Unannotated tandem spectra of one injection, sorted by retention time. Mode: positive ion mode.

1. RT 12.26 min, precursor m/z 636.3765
strong (>30%): 636.3732
medium (5-30%): 151.0830 290.0702 467.3810 495.3773
weak (<5%): 123.0884 135.0555 137.0687 145.0779 150.0946 156.9395 175.1300 179.0784 193.0797 202.0826 209.0193 291.1668 303.9611 312.2958 323.1014 349.3000 376.1053 377.2726 377.3190 379.2928 398.3277 403.2845 406.1628 468.3873 496.3822 525.3329 575.3809 602.9361 618.3740 632.9204 633.4272

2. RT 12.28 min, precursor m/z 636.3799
strong (>30%): 151.0854 467.3855 636.3806
medium (5-30%): 97.0988 134.0807 135.0958 137.0744 149.0752 170.0307 174.0888 178.0909 192.0703 197.0772 234.1127 238.0732 253.1450 263.1769 267.1678 276.0462 289.1566 290.0683 292.0672 300.7886 303.2383 311.3029 336.1026 365.2835 451.3155 464.6887 468.3862 495.3777 508.2399 518.2912 562.3101 597.0108 605.4304

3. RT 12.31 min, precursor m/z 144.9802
strong (>30%): 121.9641
medium (5-30%): 123.9642 131.9584 144.9788

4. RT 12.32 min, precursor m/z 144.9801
strong (>30%): 121.9643
medium (5-30%): 123.9646 131.9576 144.9808

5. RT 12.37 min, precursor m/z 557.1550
strong (>30%): 80.9449 149.0399 189.0135 196.9693 197.0335 209.0135 210.0812 225.0591 239.0941 241.0981 267.9986 278.9651 292.2149 297.0954 299.0589 300.0729 315.2016 341.9324 342.7703 372.1039 373.0938 374.1107 393.7372 409.0092 417.9460 463.0526 467.1276 478.7510 497.2430 499.2783 510.8376 533.0580 539.3979 551.4991 554.5629 554.8925

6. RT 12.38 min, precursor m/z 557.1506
strong (>30%): 557.1531
medium (5-30%): 357.0667
weak (<5%): 85.0622 91.0551 126.0253 152.9856 223.0405 223.0684 224.0350 227.0246 239.0926 240.1038 254.8893 269.9354 283.0442 283.1045 284.9951 299.0621 300.0892 301.0645 342.7704 344.3294 353.2258 355.0779 357.1338 371.0829 373.0993 374.1186 424.9783 431.0844 447.1211 488.9216 493.1588 552.4276 554.1924 555.2625

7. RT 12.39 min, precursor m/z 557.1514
strong (>30%): 557.1537
medium (5-30%): 373.0958
weak (<5%): 157.0850 163.9081 166.0742 199.0889 224.0667 225.0670 226.0369 226.0588 264.8546 265.0296 282.7677 297.0753 302.2168 313.7935 314.0683 339.2411 353.8827 355.0462 358.0703 360.0315 361.0280 375.1046 381.2642 399.7977 406.0017 418.1057 426.8432 446.1222 447.1240 487.3242 491.0639 499.2671 520.8435 554.8609

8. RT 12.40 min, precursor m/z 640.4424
strong (>30%): 640.4417
medium (5-30%): 81.0283 115.0758 123.0385 184.8869 237.9864 243.1841 281.0402 301.2182 332.2347 510.2310 524.3475 619.4480 634.7999 637.5411 638.4395
weak (<5%): 87.9773 175.1334 182.0322 190.9048 217.1232 225.0401 230.9049 231.1951 241.0981 247.0291 276.0527 299.0602 302.9763 309.0991 348.9424 377.1187 448.2938 521.3723 631.8116 638.2291

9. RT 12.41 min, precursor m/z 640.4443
strong (>30%): 640.4445
medium (5-30%): 637.9687
weak (<5%): 81.0297 115.1078 137.0482 150.0741 153.0017 168.0384 184.8751 185.1307 194.0180 195.9639 239.1025 240.0978 243.1740 244.1798 272.1946 283.2578 304.8135 355.0725 359.2458 369.2793 372.2322 386.9063 404.2979 411.0339 420.8003 427.2966 428.1956 598.6439 603.2803 632.5197 637.3729 638.4721 638.6122 638.9195

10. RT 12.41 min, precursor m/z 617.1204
strong (>30%): 617.1147
medium (5-30%): 115.0720 175.1309 185.8848 207.0267 209.0155 224.0615 225.0582 227.0359 268.8210 283.0349 297.0778 299.0521 299.0747 355.0672 357.0774 373.0975 375.0471 613.9185 615.1639
weak (<5%): 193.9996 206.9174 223.0644 226.0405 241.1025 275.0043 281.0489 287.0164 301.0552 348.1273 350.1270 356.8593 388.7805 413.3868 469.8693 472.2966

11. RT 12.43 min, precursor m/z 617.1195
strong (>30%): 617.1185
medium (5-30%): 115.1095 225.0657 297.0792 299.0863 300.0672 357.0753 371.0806
weak (<5%): 100.0868 117.0901 175.1305 178.1391 190.9032 190.9849 215.1036 220.0924 223.0598 226.0641 233.1808 234.9277 281.0439 285.8299 291.2193 301.0729 310.3103 343.2209 349.9803 357.8647 375.0669 382.9804 406.9111 420.9139 451.1194 534.2731 543.2125 573.3715

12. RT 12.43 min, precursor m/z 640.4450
strong (>30%): 640.4434
weak (<5%): 117.0897 167.0745 185.1402 195.9997 214.1559 237.9812 239.0909 243.1782 255.1107 271.1605 310.8434 338.8036 356.0607 485.3395 489.3423 499.0349 503.3333 505.3778 524.6193 531.5054 545.3534 546.6525 557.3108 560.9915 576.2645 632.9990 637.3380 637.3767

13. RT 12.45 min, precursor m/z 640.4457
strong (>30%): 640.4444
medium (5-30%): 214.1569
weak (<5%): 89.0618 115.1060 117.0919 173.1550 185.1334 234.1923 243.1727 272.2005 272.7031 301.2221 303.1414 333.2509 410.9261 411.2629 429.2480 447.3060 475.8176 508.9510 561.5096 614.9110 637.9633 638.0930 638.3661 638.4210 638.4608

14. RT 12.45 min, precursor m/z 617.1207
strong (>30%): 617.1285
medium (5-30%): 115.1071 117.0894 157.1240 168.0380 174.1389 175.1347 197.0793 209.0103 223.0495 225.0564 226.0435 227.0414 231.1621 233.1609 249.8808 268.9845 284.0328 297.0756 299.0801 301.0502 337.1651 356.0739 357.0411 359.0646 366.8263 366.9467 371.0867 373.0800 374.0708 388.9817 445.3631 615.5585
weak (<5%): 577.3977

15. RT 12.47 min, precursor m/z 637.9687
strong (>30%): 115.1113 153.0840 162.9067 165.0851 173.1503 195.9695 214.1553 233.1734 235.1674 261.0318 267.1636 272.1988 290.2320 443.2879 459.2696 489.9044 544.6707 559.0912 625.8904 629.9822 636.3756
medium (5-30%): 164.9301 186.8860 311.2216 533.3278

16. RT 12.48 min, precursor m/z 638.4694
strong (>30%): 115.1091 173.1569 185.1306 214.1534 231.2025 243.1762 272.1986 629.4490
medium (5-30%): 175.1315 203.1674 235.9642 269.7150 290.0683 296.8843 330.2383 353.0168 359.7621 361.8335 387.2684 429.9051 448.5269 487.3661 563.3803 611.9344 629.9501 630.4473 634.7684 636.3721

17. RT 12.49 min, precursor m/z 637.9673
strong (>30%): 115.1096 173.1527 214.1632 243.1769 447.2910 629.9587 636.3740 637.9689
medium (5-30%): 81.0299 101.0958 172.0718 185.1349 231.1832 231.2099 244.1244 284.8174 291.6928 299.0646 301.2185 301.7196 309.2255 311.2953 324.9303 331.9138 544.4024 583.3954 603.4092 619.0196 629.4516 634.3550 634.4271 635.4275

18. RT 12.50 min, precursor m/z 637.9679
strong (>30%): 115.1092 173.1540 243.1704 467.3904 636.3817 637.9752
medium (5-30%): 117.0899 122.0799 150.0834 159.1390 173.9886 185.1336 187.0907 216.0000 267.1490 275.0578 330.2427 388.7788 405.3229 429.2877 468.3864 485.3456 487.3238 546.6119 634.7438 635.4319 636.3328

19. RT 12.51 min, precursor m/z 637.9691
strong (>30%): 636.3771
medium (5-30%): 81.0307 117.0921 132.0826 134.0948 193.0938 193.1292 205.0382 206.0943 215.1412 219.0733 265.1042 290.0684 291.0908 303.0737 314.0671 365.2765 369.2584 374.2660 377.2907 386.3250 412.8017 467.3859 468.3794 469.3832 495.3806 564.2928 634.4434 637.9645
weak (<5%): 115.1109 167.1166 207.1119 209.1353 235.1163 496.3814 617.4366

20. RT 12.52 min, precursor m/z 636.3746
strong (>30%): 636.3793
medium (5-30%): 136.0645 151.0845 214.1556 278.0537 290.0675 301.2174 467.3867 468.3839 495.3985 633.9255
weak (<5%): 113.0572 115.0744 135.0928 147.0686 150.0809 162.0919 163.0829 174.0808 177.1048 179.0933 190.0843 193.0930 215.9965 228.0781 241.0776 252.1450 262.0332 286.8578 291.1688 292.0641 303.0657 379.2939 379.3210 493.3622 496.3812

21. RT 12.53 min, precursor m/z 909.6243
strong (>30%): 909.6267
medium (5-30%): 228.2010 397.2573 489.3481 823.5165 824.5129 905.6577
weak (<5%): 175.1393 198.0850 229.2067 237.1444 283.0233 293.0798 294.2190 317.1073 329.1488 334.1346 337.2132 353.2310 357.2306 359.0202 368.0270 425.1654 431.2244 468.9739 485.3043 529.3229 577.2681 602.3926 628.7124 661.4100 671.8486 737.4601 839.5440 905.5624 906.6953

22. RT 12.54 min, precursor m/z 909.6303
strong (>30%): 909.6285
medium (5-30%): 227.2052 228.2066 470.3064 823.5358 824.5505 905.6729 905.7225
weak (<5%): 200.9826 207.1321 215.9982 287.1247 289.1122 346.7625 353.2492 398.2602 402.6970 425.1692 425.2890 429.2623 430.2555 431.2545 441.2744 445.1145 487.3248 489.7210 497.6728 505.1108 557.3509 712.7202 726.5404 837.5554 863.5645 869.0169 893.8204 906.1499

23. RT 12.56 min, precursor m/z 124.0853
strong (>30%): 124.0857
weak (<5%): 83.0597

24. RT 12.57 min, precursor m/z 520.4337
strong (>30%): 270.2426 298.2734 520.4329
medium (5-30%): 180.8371 180.8741 184.8852 191.0072 252.0513 252.8992 254.2446 271.2377 297.0306 299.2706 326.3062 342.7710 387.9694 443.8885 493.8463 507.4235
weak (<5%): 280.2634 405.3227

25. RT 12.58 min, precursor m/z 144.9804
strong (>30%): 121.9644 144.9813
medium (5-30%): 123.9615 131.9595
weak (<5%): 133.9601

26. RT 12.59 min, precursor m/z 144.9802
strong (>30%): 121.9639
medium (5-30%): 123.9631 131.9595 144.9787

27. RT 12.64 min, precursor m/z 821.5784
strong (>30%): 821.5724
weak (<5%): 136.0821 166.1043 195.1484 199.1678 216.9266 227.2013 228.1991 233.1670 248.2077 271.1599 301.2149 311.1847 315.1785 331.1673 342.7703 358.7607 359.1424 365.1220 371.1638 381.2646 403.4225 469.9138 478.8267 487.9717 513.3368 539.0181 575.3687 591.4951 647.3403 657.5765 735.4651 736.4756 817.6096 818.6338 819.9410

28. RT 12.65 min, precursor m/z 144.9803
strong (>30%): 121.9638
medium (5-30%): 123.9611 131.9607 144.9812

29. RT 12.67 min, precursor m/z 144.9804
strong (>30%): 121.9638
medium (5-30%): 131.9598 144.9801

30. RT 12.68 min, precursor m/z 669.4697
strong (>30%): 669.4680
medium (5-30%): 99.0793 115.1094 173.1505 214.1535 666.9846
weak (<5%): 80.9451 89.0597 101.0911 117.0893 121.1013 174.1584 178.9024 216.0020 272.0751 272.1979 273.2033 294.9043 295.9047 311.3009 320.9225 323.1628 354.8713 371.2491 378.9952 389.9703 463.8961 480.8331 500.7907 603.5712 658.4594 659.7828 661.6688 667.4832 667.8801

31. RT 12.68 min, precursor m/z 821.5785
strong (>30%): 821.5788
medium (5-30%): 248.2184 271.1410 381.2572 476.3637 563.0474 608.9035 654.2203 669.9681 817.6285
weak (<5%): 87.0416 135.0806 165.0884 168.0387 183.0872 190.0153 191.1107 198.0225 200.1099 205.0563 211.0947 228.2025 249.2173 295.1710 310.1232 310.8560 470.3163 515.0826 534.3457 535.7009 557.3751 689.0169 705.4563 735.4830 736.4656 756.0721

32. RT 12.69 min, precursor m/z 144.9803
strong (>30%): 121.9650
medium (5-30%): 123.9632 131.9592 144.9807

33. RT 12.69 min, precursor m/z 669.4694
strong (>30%): 669.4675
medium (5-30%): 666.9996
weak (<5%): 115.1068 150.9369 173.1479 177.0769 185.1335 190.8780 190.9017 204.1492 213.1015 214.1573 238.9983 241.1877 243.0441 266.9166 283.2699 332.8560 357.8702 383.2423 407.8158 413.8244 452.7232 468.9689 482.3588 500.9739 522.8752 563.3818 574.8734 631.9191 646.9213 649.0862

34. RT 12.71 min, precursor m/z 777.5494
strong (>30%): 777.5464
medium (5-30%): 228.1998 355.0790 371.0979
weak (<5%): 83.0830 87.9766 166.0540 174.1355 197.0763 209.1190 227.0390 227.2118 239.1246 253.1114 265.0242 265.2523 269.0855 269.1581 280.2009 300.0677 301.0453 332.0424 349.8035 356.0721 366.1506 372.0953 373.0932 528.7254 533.2925 591.3257 691.4374 693.9993 762.5363 773.5964 773.6757 775.4551

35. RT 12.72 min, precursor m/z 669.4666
strong (>30%): 669.4616
medium (5-30%): 214.1510
weak (<5%): 115.1092 115.9640 117.0853 135.0944 173.1549 184.8833 185.1303 231.1951 243.1717 251.1761 270.0765 330.7391 387.2730 400.7589 452.7232 485.3499 524.7305 561.3981 604.9200 605.4556 619.2997 632.9456 661.8790 666.9879 667.4963

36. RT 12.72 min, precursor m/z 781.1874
strong (>30%): 777.5490 778.5518 781.1870
medium (5-30%): 223.0476 269.0022 281.0512 299.0505 300.0617 355.0703 360.0255 371.0990 372.1031 373.0975 430.0930 445.1155 669.4640 779.5600
weak (<5%): 227.0197 301.0630 357.0709 361.0274 446.1048 459.1123 577.3604 777.3793 777.8444 778.6478

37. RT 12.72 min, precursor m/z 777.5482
strong (>30%): 371.0967 777.5540
medium (5-30%): 149.0436 207.0333 223.0624 224.0645 225.0418 226.0459 227.2002 266.9962 285.0116 287.0009 299.0620 300.0663 303.0201 355.0673 356.0704 359.0274 360.0283 372.0924 429.0861 431.0845 445.1191 773.6022
weak (<5%): 147.0653 207.1334 211.0079 281.0515 286.0102 295.8870 310.2087 415.0431 416.0461 446.1168 463.1196 692.4349

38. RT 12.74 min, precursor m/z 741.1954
strong (>30%): 149.0427 239.0964 299.0595 359.0289 503.1076
medium (5-30%): 91.0548 167.0548 168.0589 221.0783 226.0402 227.0376 240.0902 248.9838 265.0108 281.0510 283.0377 284.9942 286.0044 295.1097 300.0596 301.0572 342.9775 344.9773 346.9792 355.0603 355.0868 356.0677 361.0298 369.1156 415.0006 415.0311 416.0343 429.0850 430.0885 504.1094 505.1009

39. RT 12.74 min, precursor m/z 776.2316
strong (>30%): 223.0621 299.0603 355.0685 359.0244 371.1005 372.1061 445.1211
medium (5-30%): 149.0447 167.0532 225.0424 226.0323 227.0158 227.2020 266.9935 267.9979 268.9841 281.0493 283.0198 285.0095 286.0035 297.0746 300.0643 301.0552 341.0166 356.0706 357.0572 360.0266 361.0296 373.0860 374.0912 429.0838 446.1160 447.1214 503.1097 692.4608 772.6123

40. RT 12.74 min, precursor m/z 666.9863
strong (>30%): 81.0277 83.0346 123.0399 173.1488 185.1314 210.0745 225.0454 231.1969 232.0709 243.1591 243.1801 284.8134 310.3346 313.1893 345.2257 358.0232 493.2489 503.3531 513.1132 515.3557 548.3715 566.7505 607.3970 619.3884 660.4888 666.9875

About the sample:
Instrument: maXis 4G
Sample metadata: run type: blank
Dataset: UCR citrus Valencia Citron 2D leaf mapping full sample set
